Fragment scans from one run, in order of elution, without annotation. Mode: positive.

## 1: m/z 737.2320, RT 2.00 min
| Peak m/z | Height |
| --- | --- |
| 185.079 | 20 |
| 186.082 | 5 |
| 187.018 | 5 |
| 261.031 | 5 |
| 277.062 | 5 |
| 291.041 | 4 |
| 397.149 | 7 |
| 407.111 | 6 |
| 497.657 | 6 |
| 498.147 | 100 |
| 499.165 | 21 |
| 499.664 | 6 |
| 500.158 | 8 |
| 501.160 | 14 |
| 502.155 | 5 |
| 517.123 | 17 |
| 535.132 | 5 |
| 536.134 | 6 |

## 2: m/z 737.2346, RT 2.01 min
| Peak m/z | Height |
| --- | --- |
| 87.045 | 8 |
| 143.005 | 6 |
| 153.054 | 5 |
| 171.099 | 6 |
| 185.080 | 27 |
| 195.065 | 6 |
| 219.021 | 7 |
| 259.068 | 8 |
| 268.070 | 8 |
| 286.076 | 5 |
| 340.095 | 8 |
| 361.099 | 7 |
| 367.212 | 5 |
| 498.150 | 100 |
| 498.715 | 6 |
| 499.151 | 23 |
| 501.157 | 23 |
| 517.126 | 24 |

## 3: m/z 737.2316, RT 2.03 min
| Peak m/z | Height |
| --- | --- |
| 185.078 | 34 |
| 200.070 | 9 |
| 209.084 | 9 |
| 223.054 | 9 |
| 227.086 | 8 |
| 259.061 | 13 |
| 261.028 | 9 |
| 266.111 | 8 |
| 298.043 | 9 |
| 340.037 | 8 |
| 351.093 | 20 |
| 403.096 | 11 |
| 498.148 | 100 |
| 498.654 | 57 |
| 499.155 | 17 |
| 501.167 | 10 |
| 517.118 | 12 |
| 535.147 | 13 |

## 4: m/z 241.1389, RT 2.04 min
| Peak m/z | Height |
| --- | --- |
| 97.065 | 5 |
| 100.075 | 6 |
| 101.060 | 5 |
| 124.082 | 7 |
| 127.069 | 5 |
| 129.087 | 5 |
| 139.073 | 9 |
| 141.050 | 7 |
| 164.041 | 7 |
| 179.105 | 5 |
| 189.131 | 7 |
| 195.103 | 8 |
| 210.054 | 5 |
| 211.066 | 5 |
| 223.110 | 9 |
| 223.132 | 6 |
| 225.147 | 9 |
| 241.141 | 100 |

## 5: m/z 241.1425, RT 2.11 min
| Peak m/z | Height |
| --- | --- |
| 109.101 | 7 |
| 111.045 | 5 |
| 115.053 | 6 |
| 126.053 | 5 |
| 127.077 | 6 |
| 139.109 | 5 |
| 150.056 | 6 |
| 153.094 | 6 |
| 167.068 | 5 |
| 183.039 | 7 |
| 183.078 | 5 |
| 197.125 | 6 |
| 207.095 | 7 |
| 222.095 | 10 |
| 223.053 | 7 |
| 223.124 | 6 |
| 225.138 | 6 |
| 241.140 | 100 |

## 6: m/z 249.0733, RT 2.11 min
| Peak m/z | Height |
| --- | --- |
| 77.033 | 35 |
| 106.088 | 53 |
| 115.006 | 42 |
| 129.073 | 44 |
| 140.038 | 37 |
| 167.036 | 63 |
| 169.083 | 35 |
| 177.060 | 46 |
| 179.081 | 60 |
| 190.120 | 46 |
| 193.062 | 100 |
| 194.049 | 46 |
| 201.040 | 70 |
| 204.079 | 49 |
| 227.074 | 61 |
| 229.996 | 56 |
| 240.102 | 39 |
| 242.097 | 58 |

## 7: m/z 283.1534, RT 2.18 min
| Peak m/z | Height |
| --- | --- |
| 112.036 | 3 |
| 123.079 | 4 |
| 127.075 | 5 |
| 130.968 | 3 |
| 133.084 | 3 |
| 167.105 | 3 |
| 194.127 | 3 |
| 197.092 | 3 |
| 205.062 | 3 |
| 207.094 | 3 |
| 209.128 | 3 |
| 210.129 | 3 |
| 231.085 | 3 |
| 231.123 | 3 |
| 236.159 | 4 |
| 265.145 | 14 |
| 281.129 | 7 |
| 283.150 | 100 |

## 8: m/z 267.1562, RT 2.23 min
| Peak m/z | Height |
| --- | --- |
| 95.051 | 8 |
| 148.990 | 6 |
| 151.093 | 6 |
| 153.049 | 6 |
| 165.098 | 6 |
| 173.101 | 9 |
| 183.997 | 6 |
| 203.140 | 6 |
| 227.099 | 6 |
| 231.125 | 6 |
| 234.108 | 7 |
| 236.032 | 7 |
| 246.090 | 7 |
| 248.149 | 10 |
| 249.112 | 6 |
| 249.151 | 8 |
| 250.157 | 6 |
| 267.154 | 100 |

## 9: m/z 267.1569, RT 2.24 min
| Peak m/z | Height |
| --- | --- |
| 89.055 | 9 |
| 110.072 | 7 |
| 133.060 | 8 |
| 143.049 | 7 |
| 144.050 | 7 |
| 156.028 | 7 |
| 157.063 | 8 |
| 173.098 | 8 |
| 178.069 | 10 |
| 204.068 | 10 |
| 221.126 | 9 |
| 237.085 | 7 |
| 237.106 | 12 |
| 246.095 | 9 |
| 249.100 | 13 |
| 251.123 | 7 |
| 265.125 | 10 |
| 267.160 | 100 |

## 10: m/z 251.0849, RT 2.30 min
| Peak m/z | Height |
| --- | --- |
| 85.064 | 48 |
| 88.049 | 55 |
| 93.069 | 43 |
| 98.971 | 48 |
| 109.062 | 41 |
| 119.048 | 40 |
| 173.090 | 69 |
| 175.040 | 52 |
| 175.109 | 47 |
| 182.032 | 43 |
| 183.079 | 47 |
| 191.086 | 62 |
| 196.023 | 69 |
| 211.069 | 100 |
| 233.121 | 41 |
| 235.112 | 55 |
| 235.135 | 52 |
| 239.025 | 41 |

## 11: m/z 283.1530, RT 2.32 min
| Peak m/z | Height |
| --- | --- |
| 109.064 | 7 |
| 125.099 | 4 |
| 127.070 | 4 |
| 157.103 | 5 |
| 161.100 | 6 |
| 165.090 | 5 |
| 177.000 | 4 |
| 177.095 | 5 |
| 192.069 | 4 |
| 203.126 | 5 |
| 223.131 | 4 |
| 227.083 | 4 |
| 247.135 | 12 |
| 251.086 | 12 |
| 261.061 | 4 |
| 265.140 | 21 |
| 281.135 | 6 |
| 283.151 | 100 |

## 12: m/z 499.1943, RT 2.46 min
| Peak m/z | Height |
| --- | --- |
| 137.061 | 25 |
| 156.008 | 5 |
| 181.047 | 6 |
| 185.073 | 5 |
| 235.093 | 7 |
| 257.135 | 6 |
| 267.153 | 39 |
| 268.161 | 19 |
| 271.099 | 6 |
| 285.022 | 13 |
| 287.020 | 6 |
| 304.114 | 6 |
| 336.127 | 7 |
| 439.855 | 5 |
| 496.214 | 6 |
| 497.174 | 10 |
| 497.261 | 10 |
| 499.191 | 100 |

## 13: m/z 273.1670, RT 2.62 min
| Peak m/z | Height |
| --- | --- |
| 99.043 | 7 |
| 118.064 | 9 |
| 125.098 | 9 |
| 135.116 | 7 |
| 158.969 | 9 |
| 163.029 | 7 |
| 165.071 | 7 |
| 181.034 | 7 |
| 181.125 | 7 |
| 192.048 | 10 |
| 194.994 | 7 |
| 201.052 | 8 |
| 219.056 | 9 |
| 225.057 | 8 |
| 249.113 | 10 |
| 271.132 | 7 |
| 271.235 | 7 |
| 273.167 | 100 |

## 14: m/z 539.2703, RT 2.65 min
| Peak m/z | Height |
| --- | --- |
| 137.058 | 5 |
| 149.066 | 4 |
| 181.049 | 65 |
| 182.051 | 9 |
| 184.048 | 4 |
| 279.131 | 4 |
| 281.137 | 11 |
| 283.150 | 13 |
| 297.170 | 4 |
| 307.115 | 4 |
| 308.161 | 4 |
| 323.153 | 4 |
| 337.143 | 4 |
| 343.107 | 14 |
| 481.260 | 11 |
| 482.274 | 4 |
| 537.289 | 7 |
| 539.266 | 100 |

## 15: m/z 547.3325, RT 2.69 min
| Peak m/z | Height |
| --- | --- |
| 89.061 | 54 |
| 131.068 | 10 |
| 133.084 | 46 |
| 141.050 | 7 |
| 177.115 | 32 |
| 181.046 | 10 |
| 221.137 | 18 |
| 267.158 | 20 |
| 283.175 | 9 |
| 285.133 | 9 |
| 307.109 | 9 |
| 307.152 | 34 |
| 333.199 | 7 |
| 459.281 | 8 |
| 469.153 | 7 |
| 503.309 | 21 |
| 545.194 | 19 |
| 547.327 | 100 |

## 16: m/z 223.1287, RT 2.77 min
| Peak m/z | Height |
| --- | --- |
| 99.044 | 8 |
| 107.082 | 5 |
| 127.071 | 5 |
| 140.111 | 7 |
| 145.067 | 6 |
| 150.100 | 6 |
| 151.004 | 5 |
| 155.062 | 8 |
| 161.112 | 5 |
| 161.131 | 6 |
| 163.111 | 11 |
| 167.102 | 7 |
| 178.101 | 11 |
| 187.092 | 7 |
| 199.940 | 5 |
| 202.086 | 4 |
| 205.120 | 7 |
| 223.129 | 100 |

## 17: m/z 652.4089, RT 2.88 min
| Peak m/z | Height |
| --- | --- |
| 89.061 | 19 |
| 151.040 | 22 |
| 177.108 | 17 |
| 205.083 | 13 |
| 221.139 | 14 |
| 279.138 | 14 |
| 307.151 | 17 |
| 309.165 | 20 |
| 323.148 | 13 |
| 351.182 | 13 |
| 365.168 | 22 |
| 367.203 | 30 |
| 368.212 | 16 |
| 382.189 | 12 |
| 393.184 | 16 |
| 635.384 | 31 |
| 636.388 | 14 |
| 652.415 | 100 |

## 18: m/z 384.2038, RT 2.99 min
| Peak m/z | Height |
| --- | --- |
| 89.060 | 9 |
| 100.052 | 4 |
| 129.068 | 4 |
| 133.085 | 5 |
| 144.066 | 6 |
| 166.088 | 5 |
| 168.054 | 4 |
| 191.055 | 4 |
| 193.091 | 4 |
| 194.115 | 6 |
| 201.053 | 4 |
| 207.137 | 4 |
| 208.020 | 5 |
| 255.175 | 4 |
| 285.021 | 4 |
| 381.699 | 7 |
| 382.232 | 9 |
| 384.203 | 100 |

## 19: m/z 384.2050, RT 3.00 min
| Peak m/z | Height |
| --- | --- |
| 89.057 | 10 |
| 133.084 | 4 |
| 144.073 | 10 |
| 166.091 | 4 |
| 183.099 | 5 |
| 185.099 | 5 |
| 188.102 | 4 |
| 211.104 | 4 |
| 214.082 | 4 |
| 219.168 | 4 |
| 227.106 | 4 |
| 246.198 | 4 |
| 252.087 | 5 |
| 319.210 | 4 |
| 381.687 | 5 |
| 382.163 | 6 |
| 382.228 | 6 |
| 384.206 | 100 |

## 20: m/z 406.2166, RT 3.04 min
| Peak m/z | Height |
| --- | --- |
| 89.059 | 5 |
| 182.082 | 3 |
| 185.122 | 3 |
| 188.098 | 6 |
| 191.048 | 4 |
| 205.072 | 3 |
| 209.077 | 4 |
| 210.117 | 5 |
| 232.122 | 6 |
| 233.077 | 3 |
| 290.144 | 4 |
| 291.154 | 3 |
| 357.073 | 3 |
| 390.203 | 4 |
| 391.212 | 3 |
| 396.231 | 3 |
| 404.213 | 11 |
| 406.219 | 100 |

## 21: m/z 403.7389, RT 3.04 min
| Peak m/z | Height |
| --- | --- |
| 89.046 | 28 |
| 89.060 | 100 |
| 90.062 | 38 |
| 133.087 | 52 |
| 153.082 | 34 |
| 166.090 | 37 |
| 177.114 | 38 |
| 181.050 | 42 |
| 182.080 | 25 |
| 199.094 | 27 |
| 210.118 | 63 |
| 249.060 | 25 |
| 254.141 | 37 |
| 381.191 | 42 |
| 387.215 | 29 |
| 395.225 | 89 |
| 395.728 | 31 |
| 401.155 | 26 |

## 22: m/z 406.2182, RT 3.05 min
| Peak m/z | Height |
| --- | --- |
| 89.061 | 9 |
| 113.062 | 4 |
| 117.095 | 4 |
| 133.084 | 5 |
| 144.075 | 5 |
| 177.112 | 5 |
| 179.070 | 5 |
| 188.109 | 7 |
| 207.081 | 5 |
| 235.107 | 4 |
| 243.050 | 4 |
| 259.145 | 4 |
| 273.151 | 4 |
| 351.707 | 4 |
| 389.202 | 6 |
| 403.201 | 6 |
| 403.708 | 6 |
| 406.216 | 100 |

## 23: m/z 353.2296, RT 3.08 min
| Peak m/z | Height |
| --- | --- |
| 123.040 | 3 |
| 147.119 | 3 |
| 156.029 | 3 |
| 161.021 | 3 |
| 165.069 | 3 |
| 200.056 | 4 |
| 211.099 | 3 |
| 225.108 | 3 |
| 237.103 | 4 |
| 267.087 | 4 |
| 280.119 | 3 |
| 295.162 | 4 |
| 334.172 | 4 |
| 335.221 | 10 |
| 351.175 | 33 |
| 351.212 | 34 |
| 351.653 | 3 |
| 353.229 | 100 |

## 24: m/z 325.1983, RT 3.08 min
| Peak m/z | Height |
| --- | --- |
| 121.068 | 4 |
| 131.051 | 4 |
| 145.067 | 4 |
| 151.078 | 5 |
| 155.012 | 4 |
| 161.050 | 3 |
| 163.072 | 3 |
| 168.134 | 4 |
| 175.131 | 3 |
| 190.135 | 3 |
| 202.113 | 3 |
| 259.101 | 3 |
| 267.174 | 3 |
| 271.164 | 3 |
| 291.196 | 4 |
| 301.078 | 8 |
| 323.182 | 20 |
| 325.197 | 100 |

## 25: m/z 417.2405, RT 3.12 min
| Peak m/z | Height |
| --- | --- |
| 89.059 | 63 |
| 133.084 | 71 |
| 155.063 | 18 |
| 166.092 | 28 |
| 167.070 | 100 |
| 177.112 | 48 |
| 188.102 | 60 |
| 199.126 | 19 |
| 201.084 | 15 |
| 209.131 | 13 |
| 210.121 | 14 |
| 221.130 | 14 |
| 233.133 | 12 |
| 256.166 | 17 |
| 345.235 | 16 |
| 403.257 | 12 |
| 415.157 | 14 |
| 415.192 | 22 |

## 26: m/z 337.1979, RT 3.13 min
| Peak m/z | Height |
| --- | --- |
| 97.030 | 7 |
| 125.093 | 8 |
| 126.056 | 5 |
| 144.962 | 5 |
| 159.113 | 6 |
| 161.125 | 5 |
| 176.100 | 5 |
| 189.060 | 6 |
| 199.104 | 5 |
| 208.094 | 6 |
| 210.101 | 7 |
| 226.075 | 16 |
| 235.129 | 7 |
| 267.095 | 18 |
| 284.141 | 6 |
| 310.067 | 5 |
| 335.182 | 23 |
| 337.197 | 100 |

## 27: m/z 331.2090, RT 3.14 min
| Peak m/z | Height |
| --- | --- |
| 112.048 | 1 |
| 114.088 | 1 |
| 125.094 | 1 |
| 149.056 | 2 |
| 150.064 | 1 |
| 159.115 | 1 |
| 160.074 | 1 |
| 167.104 | 1 |
| 181.053 | 1 |
| 184.093 | 1 |
| 211.156 | 1 |
| 241.109 | 1 |
| 275.162 | 1 |
| 293.181 | 1 |
| 311.149 | 1 |
| 329.193 | 10 |
| 329.233 | 1 |
| 331.210 | 100 |

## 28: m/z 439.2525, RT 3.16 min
| Peak m/z | Height |
| --- | --- |
| 80.057 | 9 |
| 89.061 | 83 |
| 133.085 | 100 |
| 144.075 | 35 |
| 166.086 | 41 |
| 177.110 | 37 |
| 188.104 | 36 |
| 199.125 | 25 |
| 210.116 | 16 |
| 221.135 | 19 |
| 222.135 | 13 |
| 232.129 | 11 |
| 349.201 | 8 |
| 371.229 | 12 |
| 393.261 | 9 |
| 422.194 | 9 |
| 428.268 | 10 |
| 437.247 | 73 |

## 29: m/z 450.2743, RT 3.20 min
| Peak m/z | Height |
| --- | --- |
| 80.053 | 9 |
| 87.043 | 8 |
| 89.061 | 38 |
| 102.068 | 25 |
| 124.080 | 17 |
| 133.086 | 100 |
| 155.100 | 52 |
| 164.110 | 7 |
| 169.047 | 6 |
| 177.110 | 54 |
| 199.123 | 20 |
| 209.084 | 6 |
| 215.122 | 6 |
| 221.138 | 29 |
| 223.069 | 6 |
| 243.153 | 14 |
| 392.192 | 6 |
| 448.215 | 6 |

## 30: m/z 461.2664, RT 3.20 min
| Peak m/z | Height |
| --- | --- |
| 89.059 | 74 |
| 107.071 | 12 |
| 111.074 | 13 |
| 133.085 | 100 |
| 144.079 | 40 |
| 155.101 | 21 |
| 166.091 | 64 |
| 177.113 | 53 |
| 182.100 | 11 |
| 188.104 | 16 |
| 199.127 | 19 |
| 221.135 | 21 |
| 232.126 | 17 |
| 243.148 | 18 |
| 254.137 | 19 |
| 283.170 | 12 |
| 353.212 | 15 |
| 450.266 | 16 |
